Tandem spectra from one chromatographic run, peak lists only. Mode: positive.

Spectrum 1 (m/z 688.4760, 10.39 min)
[688.4746 100],[686.8137 15],[686.5514 15],[686.4412 27],[685.4417 41],[646.3747 14],[645.3701 22],[632.4473 16],[626.4510 15],[551.4951 19],[402.8253 15],[387.2116 15],[365.2355 13],[286.8129 13],[248.1205 16],[209.0999 15],[176.1381 14],[158.1264 17]

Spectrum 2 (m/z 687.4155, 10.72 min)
[687.4105 100],[685.4442 14],[684.4523 6],[646.8074 7],[629.4078 7],[589.4031 7],[567.5868 7],[503.3167 7],[475.2954 6],[467.9219 7],[423.7611 7],[380.2365 7],[282.2853 7],[275.8925 7],[265.2558 6],[242.9399 6],[233.9127 8],[184.9761 7]

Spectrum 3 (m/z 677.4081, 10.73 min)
[677.4061 100],[675.4933 20],[675.4261 30],[652.9292 13],[587.5320 15],[560.5332 12],[529.4338 14],[495.2563 12],[473.4639 14],[450.0730 12],[440.0003 12],[437.8791 14],[394.2801 13],[275.2094 12],[191.0298 13],[175.1313 14],[170.1400 15],[157.0804 12]

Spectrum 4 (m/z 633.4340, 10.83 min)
[633.4329 100],[631.4013 26],[618.4686 13],[523.3959 13],[522.4157 18],[522.3276 15],[521.4166 19],[521.3068 31],[447.2276 14],[372.2017 15],[363.2488 14],[294.8950 17],[226.9492 13],[213.0710 13],[175.0390 13],[169.0633 13],[137.0699 45],[126.0256 13]

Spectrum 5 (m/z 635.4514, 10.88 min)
[635.4483 100],[633.4323 88],[599.5002 9],[524.3246 25],[523.3220 27],[521.4833 9],[521.4142 10],[466.7712 10],[411.2033 17],[364.2624 9],[363.2555 13],[311.3083 15],[226.9556 9],[190.8352 9],[149.0246 9],[137.0691 13],[117.0957 9],[87.0417 9]

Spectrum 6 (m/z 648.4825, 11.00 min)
[623.9300 54],[613.4425 59],[601.3853 54],[535.3138 60],[463.2816 73],[462.2841 97],[412.8495 55],[378.2297 82],[322.1646 56],[255.7117 53],[226.9696 56],[211.0579 52],[193.0632 54],[160.0294 52],[158.9649 59],[147.1184 62],[105.0006 100],[90.0628 59]

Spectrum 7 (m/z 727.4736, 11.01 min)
[706.1299 51],[706.0771 46],[686.4302 84],[685.4319 100],[680.4531 41],[679.4549 54],[553.3751 44],[512.3535 41],[471.2829 44],[392.2152 39],[258.1685 39],[239.0919 39],[206.1438 49],[200.1176 56],[182.0170 39],[164.0091 80],[132.1027 39],[87.0430 45]

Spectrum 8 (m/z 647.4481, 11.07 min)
[647.4468 100],[645.5339 9],[613.4464 7],[587.4273 13],[535.3227 20],[475.3075 11],[363.1720 8],[326.2149 9],[322.1644 9],[304.1616 9],[286.1429 12],[280.8318 7],[229.0744 13],[211.0603 9],[193.0493 26],[175.0345 12],[150.0652 7],[107.9664 10]

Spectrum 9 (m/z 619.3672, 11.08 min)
[619.3676 100],[617.5566 17],[617.4942 24],[617.4554 26],[616.5728 42],[573.3537 17],[553.3820 25],[543.8769 16],[456.1215 15],[314.2025 17],[279.9131 14],[216.9241 44],[162.9956 18],[157.0086 17],[123.9390 20],[116.0682 14],[107.0512 19],[80.9502 21]

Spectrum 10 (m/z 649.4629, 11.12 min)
[649.4639 100],[647.4456 50],[646.9341 6],[646.4230 6],[589.5239 6],[587.4359 8],[539.3436 6],[537.3311 21],[535.3252 8],[518.3502 6],[425.2104 6],[365.1911 8],[319.2574 5],[286.1462 8],[213.0752 6],[193.1320 5],[176.0626 8],[86.1056 5]

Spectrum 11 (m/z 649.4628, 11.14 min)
[649.4633 100],[647.4451 55],[646.8233 6],[646.4207 10],[627.2758 7],[589.4435 6],[581.8940 7],[538.3354 12],[537.3399 32],[535.3298 7],[405.1885 7],[365.1934 7],[229.0707 13],[213.0784 25],[212.9259 7],[211.0643 10],[169.0839 7],[129.9296 7]

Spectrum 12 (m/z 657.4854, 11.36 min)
[657.4819 100],[590.4823 20],[546.3822 24],[544.3650 44],[544.3170 21],[505.9715 19],[477.3224 35],[432.2308 22],[385.2417 47],[297.1635 20],[262.1933 19],[239.0618 20],[226.9821 20],[226.9525 25],[201.0546 19],[176.0646 40],[162.0530 22],[137.0728 22]

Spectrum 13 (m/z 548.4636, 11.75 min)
[548.4601 19],[546.6144 11],[546.3730 10],[545.4280 11],[545.3893 14],[545.3550 11],[487.3863 8],[471.4305 11],[417.3618 12],[402.2831 10],[311.7969 12],[298.2736 16],[272.2960 14],[271.2445 20],[270.2419 100],[192.7790 11],[187.9381 10],[173.0884 11]

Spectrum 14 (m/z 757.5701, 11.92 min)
[757.5703 100],[677.5143 12],[628.4612 11],[626.3951 20],[617.4962 11],[522.8231 12],[444.1640 13],[407.3784 11],[247.9764 14],[226.9552 13],[216.9186 17],[209.1920 12],[203.1265 14],[199.9291 11],[197.0779 11],[178.1223 14],[149.0561 12],[131.0332 10]

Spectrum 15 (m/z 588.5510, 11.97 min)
[588.5499 100],[586.5377 50],[586.5015 34],[585.5349 39],[530.2075 26],[492.9748 24],[474.3070 23],[451.1920 39],[418.9942 24],[383.9400 23],[336.9796 25],[226.9461 32],[216.9219 25],[210.0493 28],[156.1352 23],[137.0671 25],[106.1110 27],[58.0743 32]

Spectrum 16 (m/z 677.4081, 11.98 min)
[677.4025 100],[675.5359 10],[675.4729 13],[641.4782 13],[628.0582 9],[593.5233 10],[566.2767 13],[549.3840 11],[508.5761 10],[482.5370 11],[443.0295 11],[341.2154 10],[308.9493 13],[298.0305 9],[230.9793 11],[218.1060 11],[135.0042 11],[101.0674 13]

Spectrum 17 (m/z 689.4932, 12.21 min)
[689.4951 100],[686.4290 10],[678.1409 13],[645.3283 11],[629.4740 9],[578.3914 12],[577.3723 20],[465.2448 13],[444.8013 9],[432.9947 10],[418.9876 13],[407.2943 10],[326.7822 11],[242.2871 8],[226.9478 24],[216.9293 10],[176.0590 9],[175.0344 8]

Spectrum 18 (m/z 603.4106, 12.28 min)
[603.4185 100],[601.5435 26],[601.4934 17],[600.4431 14],[550.4406 13],[549.3218 14],[533.9805 15],[396.9599 14],[345.2553 22],[331.2661 12],[301.6741 15],[271.0031 13],[238.8966 13],[180.9602 14],[176.0670 25],[162.0549 12],[157.1289 15],[137.0680 25]

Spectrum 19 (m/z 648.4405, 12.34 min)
[648.4366 100],[646.4153 42],[645.5564 46],[628.9712 48],[611.3920 45],[582.3655 45],[445.8926 40],[380.9903 39],[379.9123 40],[373.2501 40],[302.0170 47],[299.3020 42],[259.0960 40],[244.1631 77],[226.9502 99],[186.1222 50],[158.9727 48],[87.0437 50]

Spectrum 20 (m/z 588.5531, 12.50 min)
[588.5522 100],[586.6088 23],[585.5374 20],[505.0332 20],[477.3455 23],[382.0431 20],[366.8111 23],[342.2859 22],[306.2691 23],[292.9193 22],[278.2466 22],[260.9492 23],[226.9528 37],[218.1184 25],[175.0342 25],[174.9534 23],[163.1076 25],[101.0697 23]

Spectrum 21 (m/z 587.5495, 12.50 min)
[587.5512 100],[584.4019 10],[360.8729 11],[342.2857 12],[324.2794 10],[245.0806 10],[216.9748 9],[216.9257 15],[176.0660 25],[158.9706 10],[156.9790 11],[135.1062 10],[132.9842 11],[117.0873 10],[116.0849 10],[115.0840 18],[95.0815 11],[90.9770 19]

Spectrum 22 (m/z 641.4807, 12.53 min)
[641.4817 100],[639.4090 13],[410.2683 14],[386.2422 23],[385.2440 91],[352.2995 19],[283.2599 21],[282.2724 13],[254.0961 14],[237.2143 14],[203.0398 15],[200.9525 16],[175.0264 14],[158.9649 15],[115.0886 17],[101.0954 15],[89.0581 13],[87.0415 20]

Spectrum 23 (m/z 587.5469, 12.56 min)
[587.5469 100],[585.4630 20],[476.9838 18],[368.8460 15],[355.2971 15],[341.2816 15],[310.9303 14],[274.9199 13],[255.2320 17],[192.0344 13],[184.8927 15],[177.0733 14],[162.9955 16],[158.9647 17],[100.0746 17],[99.0768 13],[90.9763 15],[45.9945 15]

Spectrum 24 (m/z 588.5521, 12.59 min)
[588.5511 100],[491.2422 25],[448.2415 29],[385.8904 31],[353.9380 29],[352.9589 28],[333.1591 28],[324.7906 26],[314.9955 26],[311.0072 26],[284.9943 29],[261.9931 27],[250.1851 30],[226.9560 42],[216.9198 56],[216.7810 30],[191.9048 26],[158.9749 29]

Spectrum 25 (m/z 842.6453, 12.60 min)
[842.6525 100],[838.5558 21],[794.9670 17],[760.9633 16],[731.5097 19],[642.5053 29],[641.4855 28],[612.4043 18],[483.0422 17],[392.7549 19],[362.9332 19],[307.8986 16],[301.1618 16],[229.1342 23],[226.9503 17],[200.1178 18],[175.1344 16],[102.9205 21]

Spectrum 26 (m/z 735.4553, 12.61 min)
[735.4607 100],[733.4942 17],[689.4473 19],[608.9949 18],[599.9482 13],[439.1344 19],[432.9824 13],[430.9125 14],[416.2293 14],[401.8206 14],[383.1347 16],[382.9791 14],[324.8873 13],[320.8619 16],[281.1849 13],[243.1791 12],[226.9877 16],[226.9518 57]

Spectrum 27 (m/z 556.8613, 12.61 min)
[554.3672 92],[554.3345 66],[553.8456 63],[553.3608 57],[420.9758 65],[377.2971 56],[363.0430 63],[362.9265 56],[311.0250 56],[271.2734 60],[230.0348 60],[226.9520 91],[218.9201 100],[216.9239 80],[184.8846 60],[162.0679 62],[120.9889 56],[87.0417 97]

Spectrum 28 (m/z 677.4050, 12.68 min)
[677.4074 100],[642.4866 13],[641.4820 23],[631.4072 16],[613.4661 20],[568.0370 20],[425.3382 12],[385.2582 13],[333.1442 15],[286.2505 14],[230.0403 12],[220.2158 13],[200.9505 15],[176.0718 17],[174.9341 12],[162.0473 15],[123.1123 13],[79.8999 15]

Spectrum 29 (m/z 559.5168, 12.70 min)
[559.5132 100],[545.6672 11],[532.6139 12],[493.3241 11],[423.8436 13],[331.2605 14],[281.2814 11],[226.9755 18],[226.9475 14],[221.0369 12],[218.9179 12],[216.9196 18],[184.8863 12],[177.1182 12],[171.1167 13],[163.9969 11],[159.9716 12],[158.9733 12]

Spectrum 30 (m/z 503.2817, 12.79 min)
[503.2797 100],[501.3700 16],[501.3410 9],[501.2988 10],[499.8088 10],[458.3521 12],[457.2729 24],[447.1348 10],[440.1465 8],[437.1904 9],[407.3017 11],[399.2270 26],[387.1876 12],[369.2274 9],[327.1124 11],[314.2124 15],[221.1136 10],[128.0083 11]

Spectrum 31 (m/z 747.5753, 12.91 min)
[747.5674 100],[745.5587 79],[744.1656 12],[743.5638 12],[742.8647 13],[633.4387 13],[551.3254 11],[538.4058 10],[537.5106 10],[537.3950 14],[523.3227 10],[386.9803 12],[339.0666 13],[337.8596 11],[334.2264 13],[305.1833 11],[204.0567 12],[90.9781 10]

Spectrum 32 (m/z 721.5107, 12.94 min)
[719.5349 13],[686.4341 16],[685.5060 15],[685.4395 100],[651.7303 10],[607.4012 13],[601.5121 10],[577.5083 10],[559.3610 9],[551.3289 15],[538.4130 13],[448.1217 10],[382.9691 10],[358.8825 10],[287.1881 11],[203.1315 11],[158.9716 10],[98.9784 9]

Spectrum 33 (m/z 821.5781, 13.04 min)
[687.5874 18],[686.9318 7],[686.5803 54],[685.5761 100],[662.9480 7],[657.5941 6],[611.5804 6],[443.3799 7],[352.9691 7],[278.2033 7],[204.1784 7],[162.0505 7],[161.0523 6],[158.1889 11],[158.1439 7],[156.1644 7],[139.0958 7],[101.0902 6]

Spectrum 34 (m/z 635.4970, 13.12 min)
[635.4910 44],[522.4198 16],[521.4241 18],[380.8187 17],[372.1670 14],[363.2564 18],[350.3083 16],[342.7776 12],[296.9296 15],[226.9506 100],[188.0795 15],[176.0614 13],[162.0475 15],[138.0703 16],[137.0674 56],[123.0793 17],[90.9760 16],[87.0620 16]

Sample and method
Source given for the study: Homo sapiens
Acquired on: maXis
Preparation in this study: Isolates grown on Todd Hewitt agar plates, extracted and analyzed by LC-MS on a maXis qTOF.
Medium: Todd Hewitt agar
Material: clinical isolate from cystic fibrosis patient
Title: CF Strains Todd Hewitt Agar
Repository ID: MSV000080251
